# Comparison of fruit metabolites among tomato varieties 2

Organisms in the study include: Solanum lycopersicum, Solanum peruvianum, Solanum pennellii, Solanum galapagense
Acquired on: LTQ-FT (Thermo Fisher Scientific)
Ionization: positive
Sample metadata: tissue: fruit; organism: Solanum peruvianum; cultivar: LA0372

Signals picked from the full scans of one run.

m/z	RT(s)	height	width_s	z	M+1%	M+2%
539.626	344	1.0e4	26	-	-	-
359.746	344	7.9e3	36	-	-	-
812.925	344	6.4e3	12	-	-	-
415.199	347	1.9e4	12	-	-	-
811.901	347	1.4e4	16	-	-	-
539.622	347	1.3e4	10	-	-	-
612.292	347	7.4e3	40	-	-	-
810.884	349	4.6e4	14	-	-	-
553.263	349	3.7e4	21	3	92	-
819.419	349	2.1e4	26	-	-	-
1218.568	349	2.0e4	76	-	-	-
1115.058	349	1.7e4	28	-	-	-
378.031	349	9.3e3	45	-	-	-
265.954	350	5.8e4	12	-	-	-
378.036	350	5.6e4	23	-	-	-
376.039	350	5.5e4	26	-	-	-
1102.703	350	4.1e4	138	-	-	-
540.613	350	2.2e4	12	3	108	-
1118.734	350	1.8e4	109	-	-	-
269.948	350	1.6e4	45	-	-	-
1361.269	350	1.4e4	36	2	87	-
359.750	350	1.2e4	92	-	-	-
609.241	350	1.1e4	35	-	-	-
1125.691	350	1.1e4	29	-	-	-
810.847	350	9.3e3	24	-	-	-
359.740	350	9.2e3	28	-	-	-
818.896	350	8.2e3	17	-	-	-
570.315	350	6.6e3	35	-	-	-
311.002	352	6.0e4	21	-	-	-
1101.661	352	1.4e4	9	-	-	-
1217.567	359	2.6e4	99	-	-	-
1103.708	359	1.8e4	36	-	-	-
1139.657	359	1.5e4	66	-	-	-
1360.767	359	1.1e4	9	-	-	-
269.810	359	9.8e3	12	-	-	-
1114.561	359	9.0e3	12	-	-	-
609.239	359	7.8e3	14	1	34	-
553.253	363	8.4e3	33	-	-	-
223.414	370	1.2e4	11	-	-	-
326.120	371	5.5e4	9	-	-	-
812.277	371	2.0e4	9	-	-	-
525.123	373	2.6e4	9	-	-	-
651.226	375	5.4e4	10	-	-	-
385.171	375	3.8e4	12	-	-	-
487.159	375	3.7e4	15	-	-	-
829.285	375	2.2e4	9	-	-	-
328.121	375	2.1e4	12	-	-	-
361.134	377	4.9e4	14	-	-	-
384.150	377	3.3e4	9	-	-	-
342.140	377	2.6e4	14	-	-	-
376.034	378	2.8e4	13	-	-	-
219.027	380	2.9e4	12	-	-	-
325.063	380	9.0e3	14	-	-	-
380.027	380	8.9e3	18	-	-	-
811.418	382	4.5e4	10	-	-	-
379.038	382	3.1e4	19	-	-	-
446.187	382	1.8e4	7	-	-	-
308.000	382	1.3e4	63	-	-	-
441.100	384	2.6e4	7	-	-	-
981.473	384	2.3e4	9	2	85	-
667.216	384	1.4e4	28	-	-	-
476.161	385	6.3e4	15	-	-	-
377.041	385	4.3e4	35	-	-	-
207.159	385	1.5e4	29	-	-	-
723.180	387	1.3e4	23	-	-	-
249.206	389	5.3e4	19	-	-	-
1117.387	389	2.9e4	13	1	61	-
251.076	389	2.0e4	9	-	-	-
1027.327	390	2.6e4	15	-	-	-
505.169	390	2.3e4	13	-	-	-
490.177	390	2.1e4	15	-	-	-
1369.406	390	1.1e4	13	-	-	-
388.181	392	6.7e4	11	-	-	-
1198.413	392	5.3e4	13	2	93	-
1369.975	392	2.9e4	9	2	162	-
1009.344	392	1.9e4	15	-	-	-
1279.441	392	1.8e4	13	2	100	-
685.252	392	1.5e4	13	1	52	-
391.284	392	9.5e3	7	-	-	-
1189.409	394	4.2e4	13	-	-	-
504.192	394	3.9e4	9	-	-	-
1117.890	394	2.2e4	11	2	79	-
195.088	394	2.0e4	28	-	-	-
1027.858	394	1.9e4	11	-	-	-
1108.883	394	1.6e4	7	-	-	-
1027.384	394	1.2e4	32	-	-	-
222.097	396	5.2e4	9	-	-	-
1044.381	398	4.4e4	13	-	-	-
269.083	398	7.9e3	13	-	-	-
269.087	400	5.3e4	9	-	-	-
1065.311	400	3.0e4	9	-	-	-
783.215	400	2.5e4	11	-	-	-
593.192	402	5.9e4	7	-	-	-
981.473	402	2.2e4	16	2	99	-
441.100	402	1.8e4	16	-	-	-
702.251	402	1.5e4	11	-	-	-
839.233	403	6.0e4	5	-	-	-
431.140	403	3.8e4	9	-	-	-
263.016	405	5.7e4	9	-	-	-
225.060	405	4.0e4	9	-	-	-
864.319	405	2.4e4	11	-	-	-
522.196	405	1.5e4	12	-	-	-
324.207	405	1.1e4	43	-	-	-
250.209	405	9.5e3	14	-	-	-
505.167	405	8.6e3	12	-	-	-
242.087	407	6.0e4	7	-	-	-
610.295	407	9.1e3	9	-	-	-
384.150	409	2.2e4	11	-	-	-
195.088	409	1.8e4	21	-	-	-
287.222	409	1.1e4	19	-	-	-
1098.417	410	2.1e4	7	-	-	-
378.038	410	1.9e4	9	-	-	-
207.050	410	1.6e4	7	-	-	-
1118.722	410	1.3e4	9	-	-	-
380.028	410	1.1e4	20	-	-	-
1103.699	410	9.8e3	11	-	-	-
609.300	410	8.7e3	17	-	-	-
810.382	410	7.9e3	11	-	-	-
242.087	412	6.0e4	11	-	-	-
609.270	412	5.0e4	27	1	39	-
225.060	412	4.8e4	11	-	-	-
811.918	412	1.9e4	16	-	-	-
266.233	412	1.7e4	11	-	-	-
540.946	412	1.4e4	11	-	-	-
612.208	412	7.3e3	7	-	-	-
249.206	414	5.8e4	39	-	-	-
295.102	414	2.7e4	18	-	-	-
376.042	414	1.9e4	37	-	-	-
351.069	414	1.1e4	9	-	-	-
382.029	414	8.8e3	9	-	-	-
330.139	416	2.1e4	12	-	-	-
313.113	418	2.5e4	7	-	-	-
337.112	419	4.6e4	7	-	-	-
361.053	419	3.2e4	7	-	-	-
1495.776	419	2.8e4	17	-	-	-
366.284	421	4.6e4	7	-	-	-
344.134	421	2.6e4	7	-	-	-
324.128	422	3.6e4	5	-	-	-
256.129	426	2.4e4	10	-	-	-
154.086	426	1.9e4	7	-	-	-
381.078	426	1.8e4	24	-	-	-
198.185	426	1.8e4	96	-	-	-
268.104	428	4.6e4	12	-	-	-
195.113	429	2.5e4	10	-	-	-
378.025	429	8.8e3	22	-	-	-
190.071	431	1.4e4	7	-	-	-
340.123	433	2.0e4	18	-	-	-
249.206	436	5.5e4	21	-	-	-
609.259	438	1.8e4	14	-	-	-
266.232	441	2.1e4	22	-	-	-
339.154	443	4.3e4	10	-	-	-
207.159	443	1.4e4	47	-	-	-
213.096	445	1.1e4	28	-	-	-
378.043	445	7.8e3	15	-	-	-
380.037	445	5.2e3	23	-	-	-
810.874	446	1.3e4	52	-	-	-
361.052	446	7.4e3	11	-	-	-
391.283	448	1.1e4	23	-	-	-
379.038	449	5.4e4	137	-	-	-
266.232	449	2.4e4	50	-	-	-
195.087	449	1.8e4	20	-	-	-
381.035	449	1.6e4	93	-	-	-
377.041	451	4.9e4	94	-	-	-
340.123	453	1.6e4	15	-	-	-
252.217	454	1.4e4	60	-	-	-
294.263	456	3.5e4	45	-	-	-
818.409	456	1.7e4	24	-	-	-
610.293	456	9.5e3	108	-	-	-
378.024	456	8.9e3	13	-	-	-
376.028	456	8.7e3	35	-	-	-
810.932	456	6.4e3	23	-	-	-
810.374	458	1.2e4	50	-	-	-
376.045	458	4.8e3	18	-	-	-
339.155	459	3.5e4	15	-	-	-
325.112	461	1.3e4	43	-	-	-
1118.717	464	1.5e4	58	-	-	-
308.000	466	1.3e4	48	-	-	-
224.185	466	8.0e3	30	-	-	-
268.104	466	7.8e3	25	-	-	-
230.990	468	1.7e4	7	-	-	-
163.059	468	7.3e3	27	-	-	-
309.997	469	1.2e4	40	-	-	-
287.221	469	8.9e3	13	-	-	-
541.280	469	8.0e3	12	-	-	-
1495.762	471	8.5e3	10	-	-	-
311.994	471	5.0e3	22	-	-	-
294.264	473	3.5e4	37	-	-	-
195.087	473	2.3e4	18	-	-	-
382.028	473	1.2e4	33	-	-	-
324.207	473	1.1e4	40	-	-	-
609.308	473	6.6e3	15	-	-	-
218.066	474	3.0e4	8	-	-	-
207.159	474	1.3e4	13	-	-	-
810.432	474	8.1e3	37	-	-	-
1101.660	474	6.7e3	35	-	-	-
249.206	476	4.7e4	12	1	19	-
380.036	476	7.3e3	22	-	-	-
378.045	476	6.1e3	10	-	-	-
612.207	478	4.0e3	10	-	-	-
409.019	479	2.1e4	10	-	-	-
309.997	479	1.1e4	7	-	-	-
380.042	479	4.4e3	20	-	-	-
234.061	481	2.0e4	8	-	-	-
230.990	483	4.6e4	7	-	-	-
198.185	484	1.5e4	17	-	-	-
193.034	484	1.3e4	13	-	-	-
906.427	486	2.7e4	65	-	-	-
143.118	486	7.8e3	13	-	-	-
210.061	488	6.6e4	13	-	-	-
340.123	489	1.0e4	8	-	-	-
230.990	491	5.5e4	12	-	-	-
234.061	493	4.9e4	12	-	-	-
402.087	493	3.7e4	24	-	-	-
385.061	493	1.8e4	10	-	-	-
907.429	493	1.7e4	13	-	-	-
369.066	493	1.3e4	65	-	-	-
235.182	493	1.3e4	17	-	-	-
218.064	493	5.1e3	17	-	-	-
249.206	494	4.6e4	43	-	-	-
218.066	494	4.1e4	25	-	-	-
236.184	494	2.8e4	8	-	-	-
193.034	494	2.2e4	10	-	-	-
238.092	494	1.2e4	27	-	-	-
492.050	494	9.3e3	20	-	-	-
609.241	494	5.1e3	24	-	-	-
266.232	496	2.1e4	12	-	-	-
404.034	496	1.2e4	22	-	-	-
631.007	496	1.1e4	27	-	-	-
310.113	496	8.0e3	13	-	-	-
423.012	496	7.8e3	12	-	-	-
339.155	496	7.1e3	32	-	-	-
230.990	498	6.1e4	32	-	-	-
409.019	498	4.1e4	27	-	-	-
340.124	498	1.5e4	27	-	-	-
601.046	498	1.3e4	37	-	-	-
207.159	498	9.6e3	10	-	-	-
396.037	498	9.1e3	29	-	-	-
305.086	498	7.8e3	29	-	-	-
407.043	498	7.6e3	30	-	-	-
500.048	498	7.1e3	20	-	-	-
378.045	498	3.6e3	12	-	-	-
211.064	499	5.4e3	17	-	-	-
801.307	501	1.5e4	42	-	-	-
198.185	501	1.2e4	27	-	-	-
1002.439	501	9.0e3	35	-	-	-
235.064	501	4.3e3	25	-	-	-
423.017	503	3.3e4	41	-	-	-
438.980	503	2.8e4	37	-	-	-
193.034	503	2.1e4	19	-	-	-
204.087	503	1.3e4	44	-	-	-
163.060	503	1.0e4	65	-	-	-
437.972	503	9.6e3	24	-	-	-
310.113	503	5.0e3	12	-	-	-
599.057	505	6.3e3	17	-	-	-
427.030	505	5.2e3	30	-	-	-
906.928	506	2.4e4	88	-	-	-
177.039	506	2.2e4	7	-	-	-
329.007	506	7.3e3	34	-	-	-
381.035	508	1.6e4	40	-	-	-
218.066	510	4.9e4	17	-	-	-
376.043	510	1.8e4	8	-	-	-
575.171	510	4.2e3	12	-	-	-
409.019	511	3.0e4	18	-	-	-
204.086	511	1.2e4	17	-	-	-
309.997	511	1.0e4	81	-	-	-
615.011	511	5.9e3	26	-	-	-
236.165	511	4.5e3	15	-	-	-
619.044	513	8.5e3	29	-	-	-
561.093	513	6.3e3	22	-	-	-
210.061	515	4.7e4	8	-	-	-
193.034	516	1.3e4	15	-	-	-
609.298	516	7.3e3	64	-	-	-
380.036	516	5.9e3	30	-	-	-
382.029	518	1.1e4	44	-	-	-
224.185	518	6.5e3	18	-	-	-
177.039	520	3.5e4	8	-	-	-
625.275	520	6.4e3	43	-	-	-
279.159	520	5.2e3	20	-	-	-
393.024	521	8.1e3	33	-	-	-
541.280	521	6.1e3	12	-	-	-
230.990	523	2.8e4	13	-	-	-
324.207	523	1.3e4	143	-	-	-
585.051	523	9.5e3	43	-	-	-
402.087	525	1.2e4	18	-	-	-
143.118	525	8.5e3	40	-	-	-
378.045	525	5.5e3	17	-	-	-
1101.631	525	4.8e3	16	-	-	-
308.091	526	1.9e4	25	-	-	-
810.878	526	8.7e3	10	-	-	-
218.064	526	5.4e3	35	-	-	-
218.066	528	6.4e4	18	-	-	-
236.184	528	2.7e4	6	-	-	-
195.088	528	2.0e4	14	-	-	-
785.311	528	1.5e4	31	-	-	-
810.931	528	5.9e3	14	-	-	-
177.040	530	3.3e4	11	-	-	-
266.232	530	2.3e4	44	-	-	-
249.206	531	3.8e4	13	-	-	-
207.159	531	1.2e4	110	-	-	-
294.263	533	3.4e4	6	-	-	-
308.091	533	2.3e4	10	-	-	-
380.042	533	7.2e3	24	-	-	-
786.315	533	7.0e3	33	-	-	-
311.994	533	3.7e3	8	-	-	-
177.039	534	3.9e4	14	-	-	-
236.184	534	2.9e4	13	-	-	-
609.290	534	2.0e4	50	-	-	-
376.041	534	1.8e4	46	-	-	-
409.019	534	1.5e4	25	-	-	-
198.185	536	1.3e4	19	-	-	-
245.077	536	1.1e4	36	-	-	-
353.071	536	1.1e4	24	-	-	-
1101.658	536	7.2e3	41	-	-	-
464.012	536	6.2e3	14	-	-	-
218.066	537	5.9e4	11	1	12	-
286.103	539	9.9e3	46	-	-	-
810.432	539	9.7e3	42	-	-	-
339.092	539	6.7e3	39	-	-	-
239.212	539	5.9e3	21	-	-	-
204.087	541	1.1e4	36	-	-	-
224.185	541	7.0e3	26	-	-	-
604.954	541	6.4e3	31	-	-	-
308.091	542	2.6e4	7	-	-	-
195.088	544	1.9e4	22	-	-	-
210.061	546	3.4e4	15	-	-	-
198.185	546	1.3e4	15	-	-	-
236.114	546	4.7e3	17	-	-	-
238.092	546	4.2e3	13	-	-	-
811.378	547	5.3e3	17	-	-	-
295.267	549	7.1e3	42	-	-	-
206.066	551	8.9e3	10	-	-	-
236.184	552	3.1e4	25	-	-	-
801.307	552	6.9e3	14	-	-	-
611.269	552	3.4e3	8	-	-	-
245.077	554	8.5e3	20	-	-	-
811.436	554	4.8e3	31	-	-	-
294.264	556	3.2e4	23	-	-	-
391.284	556	1.1e4	68	-	-	-
206.066	556	8.9e3	15	-	-	-
551.853	556	6.7e3	30	-	-	-
329.007	556	5.6e3	20	-	-	-
198.185	557	1.3e4	7	-	-	-
609.298	559	7.2e3	27	-	-	-
266.232	561	2.3e4	17	-	-	-
210.061	561	2.2e4	22	-	-	-
163.060	561	9.6e3	48	-	-	-
195.088	563	1.8e4	5	-	-	-
250.209	563	6.5e3	27	-	-	-
469.353	566	1.1e4	24	-	-	-
279.159	566	6.4e3	44	-	-	-
811.917	568	2.9e4	101	-	-	-
391.284	568	1.2e4	73	-	-	-
308.000	568	1.2e4	82	-	-	-
143.118	568	9.3e3	89	-	-	-
378.045	568	3.7e3	19	-	-	-
204.087	569	9.2e3	32	-	-	-
311.995	569	4.2e3	12	-	-	-
612.207	571	7.7e3	24	-	-	-
753.064	571	7.0e3	38	-	-	-
193.034	571	5.1e3	20	-	-	-
249.206	573	4.2e4	22	-	-	-
236.164	573	5.8e3	15	-	-	-
294.264	575	3.3e4	47	-	-	-
381.035	575	1.6e4	91	-	-	-
235.176	575	4.3e3	24	-	-	-
810.931	576	7.8e3	19	-	-	-
1102.664	576	7.2e3	31	-	-	-
195.088	578	2.1e4	27	-	-	-
755.063	580	6.7e3	17	-	-	-
236.184	581	2.9e4	35	-	-	-
376.041	581	1.6e4	29	-	-	-
172.170	581	5.5e3	10	-	-	-
380.036	581	4.7e3	41	-	-	-
162.076	581	3.9e3	17	-	-	-
810.879	583	9.0e3	48	-	-	-
541.280	583	9.0e3	7	-	-	-
610.211	583	8.0e3	23	-	-	-
142.097	583	3.5e3	8	-	-	-
249.206	585	3.9e4	12	-	-	-
325.113	585	1.1e4	29	-	-	-
308.000	585	1.0e4	129	-	-	-
1146.750	586	7.5e3	31	-	-	-
252.217	588	1.3e4	18	-	-	-
522.202	588	1.2e4	7	-	-	-
256.081	588	9.7e3	7	-	-	-
551.853	588	7.1e3	19	-	-	-
625.275	588	6.3e3	24	-	-	-
234.061	590	7.6e3	14	-	-	-
224.186	590	7.0e3	17	-	-	-
249.206	592	3.9e4	23	-	-	-
469.353	592	1.4e4	26	-	-	-
811.434	592	5.7e3	19	-	-	-
281.008	595	4.7e3	12	-	-	-
339.092	599	5.8e4	7	-	-	-
245.077	599	1.1e4	40	-	-	-
204.087	599	1.0e4	14	-	-	-
210.060	601	3.2e4	9	-	-	-
234.060	601	1.7e4	7	-	-	-
230.989	601	9.8e3	25	-	-	-
1101.660	601	7.1e3	32	-	-	-
